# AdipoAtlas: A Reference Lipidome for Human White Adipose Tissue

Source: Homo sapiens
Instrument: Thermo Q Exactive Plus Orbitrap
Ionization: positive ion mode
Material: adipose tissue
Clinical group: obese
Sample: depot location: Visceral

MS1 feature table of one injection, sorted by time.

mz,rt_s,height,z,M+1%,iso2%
904.591,95,7.6e5,1,50,-
505.390,95,6.4e5,1,25,-
744.554,95,6.0e5,1,50,-
786.565,95,5.2e5,1,54,-
745.012,95,5.0e5,-,-,-
788.581,95,4.2e5,-,-,-
171.102,95,3.9e5,-,-,-
236.149,95,3.2e5,-,-,-
518.307,95,3.0e5,-,-,-
151.075,95,2.9e5,-,-,-
808.548,95,2.1e5,-,-,-
805.607,95,2.1e5,-,-,-
339.289,95,2.1e5,-,-,-
522.319,95,2.1e5,-,-,-
371.265,95,2.0e5,-,-,-
351.200,95,1.9e5,-,-,-
784.549,95,1.8e5,-,-,-
803.591,95,1.8e5,-,-,-
887.565,96,4.8e5,1,42,-
625.519,96,3.2e5,1,55,-
520.304,96,2.8e5,-,-,-
599.504,96,2.4e5,-,-,-
601.519,96,1.9e5,-,-,-
194.140,96,6.0e5,-,-,-
491.374,96,4.8e5,-,-,-
577.519,96,3.6e5,-,-,-
208.156,96,3.0e5,-,-,-
480.837,96,2.8e5,-,-,-
220.156,96,2.5e5,-,-,-
604.538,96,2.1e5,-,-,-
196.156,96,1.9e5,-,-,-
247.167,96,1.8e5,-,-,-
205.120,96,1.7e5,-,-,-
235.167,96,1.7e5,-,-,-
760.549,97,3.9e5,1,46,-
218.212,97,3.7e5,-,-,-
477.322,97,2.7e5,-,-,-
522.261,97,2.2e5,-,-,-
245.096,97,2.0e5,-,-,-
777.575,97,1.9e5,-,-,-
